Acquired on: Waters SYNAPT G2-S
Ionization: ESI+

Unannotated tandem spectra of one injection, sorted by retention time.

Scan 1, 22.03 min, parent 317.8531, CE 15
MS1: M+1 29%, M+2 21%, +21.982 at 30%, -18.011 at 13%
mz	I
112.900	67
152.925	50
155.875	46
170.863	50
179.178	50
190.875	38
204.117	60
205.969	46
213.833	44
220.889	38
241.832	56
244.883	40
251.837	42
252.062	100
260.885	83
270.850	73
277.816	42
298.825	50

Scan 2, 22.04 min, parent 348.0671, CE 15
mz	I
136.058	70
136.066	65
183.822	34
195.892	37
202.841	32
203.161	33
204.830	100
204.836	27
207.084	26
210.845	49
248.828	53
251.005	34
260.801	40
266.835	66
269.843	26
289.846	32
311.828	56
331.153	30

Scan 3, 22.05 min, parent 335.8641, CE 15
mz	I
138.916	38
172.992	52
175.016	39
202.835	29
206.896	41
206.903	75
217.865	38
224.912	100
225.050	26
237.168	39
237.860	33
248.859	33
255.856	27
259.849	27
276.842	33
278.812	41
291.717	30
298.788	42

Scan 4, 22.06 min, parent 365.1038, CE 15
mz	I
119.035	58
128.871	53
195.914	62
200.835	53
217.864	49
219.248	62
222.847	49
248.832	53
256.100	71
268.829	93
269.803	53
277.803	52
277.810	49
297.084	76
300.841	91
302.794	80
307.848	60
309.804	100

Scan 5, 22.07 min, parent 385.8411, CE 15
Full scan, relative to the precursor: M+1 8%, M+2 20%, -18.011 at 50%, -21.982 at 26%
mz	I
199.852	53
205.822	49
229.894	55
231.816	57
236.855	66
249.825	68
255.846	66
264.800	57
265.325	81
265.824	74
276.829	55
277.828	64
279.839	57
289.738	53
301.871	87
304.796	98
341.799	100
372.139	51

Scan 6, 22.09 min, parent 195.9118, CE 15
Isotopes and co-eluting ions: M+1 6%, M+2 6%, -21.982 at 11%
mz	I
120.952	97
141.954	66
156.890	42
157.127	50
184.932	100

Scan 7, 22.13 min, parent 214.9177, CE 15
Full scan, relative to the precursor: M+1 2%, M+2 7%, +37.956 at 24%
mz	I
113.801	54
149.911	87
174.914	100
199.093	58

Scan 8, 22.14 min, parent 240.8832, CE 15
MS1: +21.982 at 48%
mz	I
136.906	71
196.917	79
198.921	100
202.086	82
207.875	68

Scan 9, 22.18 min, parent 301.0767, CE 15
mz	I
100.095	93
117.933	54
140.912	74
156.060	69
169.813	58
175.850	38
191.863	47
204.832	43
209.874	51
216.103	56
221.885	38
227.883	92
231.883	44
248.900	42
250.832	45
250.899	100
256.825	62
258.884	42

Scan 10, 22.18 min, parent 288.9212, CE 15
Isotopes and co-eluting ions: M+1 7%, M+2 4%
mz	I
128.873	44
130.074	48
149.895	42
151.895	52
162.876	35
172.865	82
173.859	34
187.881	61
187.900	31
198.953	45
204.226	42
209.873	68
210.871	100
211.873	45
212.880	34
229.874	69
230.864	55
237.865	31

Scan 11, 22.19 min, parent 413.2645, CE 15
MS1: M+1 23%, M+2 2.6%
mz	I
218.869	80
255.823	36
263.788	100
265.811	36
281.797	36
283.818	75
284.800	54
301.136	39
304.763	43
319.817	43
325.841	52
332.753	75
345.755	48
358.773	55
362.763	41
370.824	48
375.740	45
413.266	91

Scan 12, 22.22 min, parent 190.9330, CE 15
mz	I
104.958	16
105.064	19
132.903	100
133.894	10
133.905	13
135.046	15
135.056	18
148.074	10
150.912	12
152.914	12
174.078	11
180.878	10

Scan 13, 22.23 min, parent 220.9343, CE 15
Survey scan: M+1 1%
mz	I
103.054	33
111.894	38
112.135	29
117.928	29
119.901	31
127.886	29
132.916	50
133.912	69
134.912	100
135.044	29
143.169	27
149.926	73
150.077	71
174.877	48
178.912	27
179.080	35

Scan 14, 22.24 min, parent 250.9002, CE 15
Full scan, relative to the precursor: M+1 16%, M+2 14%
mz	I
115.881	42
133.913	35
134.912	28
150.915	42
151.905	29
152.920	74
157.898	32
162.027	38
167.925	79
169.912	64
169.930	32
184.934	33
186.909	29
190.876	100
193.909	39
194.911	97
202.133	28
202.937	28

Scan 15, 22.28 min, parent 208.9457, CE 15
mz	I
133.468	79
149.909	100
167.912	59

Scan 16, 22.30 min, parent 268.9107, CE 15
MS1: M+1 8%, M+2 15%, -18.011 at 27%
mz	I
140.958	34
149.905	26
171.122	29
171.861	40
192.868	48
198.932	36
206.901	73
209.912	47
210.870	28
210.880	31
210.885	34
213.074	24
213.878	24
222.061	24
232.841	100
237.050	24
247.053	24
252.134	27

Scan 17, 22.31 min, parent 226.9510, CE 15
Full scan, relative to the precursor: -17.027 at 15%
mz	I
115.052	100
126.853	40
140.919	52
153.071	57
182.933	49

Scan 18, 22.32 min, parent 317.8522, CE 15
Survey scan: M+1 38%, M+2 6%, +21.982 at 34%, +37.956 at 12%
mz	I
141.902	52
172.866	60
175.837	83
192.891	62
201.000	55
209.842	70
212.883	78
218.872	73
223.807	57
231.833	78
232.846	59
233.835	100
256.884	52
257.855	73
262.859	62
275.875	94
284.899	55
295.833	68

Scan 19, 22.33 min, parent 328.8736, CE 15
mz	I
132.901	25
195.886	31
209.871	44
215.846	32
224.036	29
232.839	45
233.838	58
242.864	26
249.827	50
249.838	33
250.816	26
269.835	45
270.847	87
287.840	29
287.850	100
288.842	51
289.842	29
318.058	31

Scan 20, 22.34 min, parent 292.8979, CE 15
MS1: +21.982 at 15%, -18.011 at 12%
mz	I
110.951	55
126.917	43
127.070	45
130.873	51
147.093	51
158.868	55
169.861	70
170.880	55
184.884	51
188.839	87
202.899	45
203.836	81
229.902	49
233.901	57
238.891	100
241.863	83
269.018	45
289.852	62

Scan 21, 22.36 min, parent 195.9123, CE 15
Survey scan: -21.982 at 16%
mz	I
135.873	100
145.034	38
152.021	47
152.043	52
159.950	90
165.069	52
166.958	60
177.855	65

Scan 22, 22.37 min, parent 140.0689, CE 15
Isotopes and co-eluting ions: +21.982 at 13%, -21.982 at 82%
mz	I
125.631	83
136.851	100

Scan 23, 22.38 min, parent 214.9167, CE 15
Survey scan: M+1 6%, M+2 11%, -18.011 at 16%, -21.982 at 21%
mz	I
107.086	76
112.925	100
133.101	71
151.923	76
163.053	96
201.042	76

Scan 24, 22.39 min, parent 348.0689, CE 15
mz	I
122.070	21
132.905	15
136.062	81
164.098	16
184.842	24
202.894	25
204.834	100
209.869	20
212.029	16
249.836	33
258.832	18
266.839	16
284.838	24
284.874	19
284.883	32
309.800	33
310.803	37
311.845	35

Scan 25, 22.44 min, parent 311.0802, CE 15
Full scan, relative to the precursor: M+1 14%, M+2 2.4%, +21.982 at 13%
mz	I
108.042	22
109.984	24
127.053	30
134.847	33
156.077	39
171.861	23
186.053	20
189.845	40
192.869	37
209.873	100
209.880	74
210.869	26
227.887	34
228.880	26
245.104	28
247.893	21
250.899	26
254.873	19

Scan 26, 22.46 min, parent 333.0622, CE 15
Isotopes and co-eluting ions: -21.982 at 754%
mz	I
133.105	23
186.838	100
200.938	30
217.846	40
225.849	39
231.816	29
233.824	41
235.824	67
242.866	28
248.839	51
251.854	27
255.849	71
269.835	24
269.860	55
270.818	35
275.830	32
295.803	30
321.841	30

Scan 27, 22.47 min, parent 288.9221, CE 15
mz	I
129.879	30
140.909	36
140.914	34
153.910	38
164.873	30
182.939	53
210.872	45
211.865	74
211.869	100
212.870	90
229.877	69
232.901	54
233.857	36
242.871	30
247.832	38
251.844	54
255.740	30
256.926	39

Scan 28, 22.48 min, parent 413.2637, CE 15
mz	I
193.125	65
208.865	78
222.906	54
222.945	91
227.138	61
230.829	67
230.846	80
254.155	61
254.856	67
265.804	74
282.815	100
298.856	65
299.802	52
303.845	54
304.759	98
310.769	52
310.835	61
339.832	74

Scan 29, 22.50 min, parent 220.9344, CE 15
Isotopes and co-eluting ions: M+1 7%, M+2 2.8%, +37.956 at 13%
mz	I
111.894	33
113.906	28
117.910	25
132.904	85
133.900	53
133.913	100
134.892	37
136.924	40
149.908	25
150.915	42
154.894	40
169.939	95
187.798	28
204.831	40
207.039	27

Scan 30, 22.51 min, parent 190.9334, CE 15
mz	I
107.048	68
107.053	27
122.967	25
130.908	34
132.904	100
134.957	28
135.048	35
150.911	22
150.915	77
151.914	32
168.926	37
189.067	43
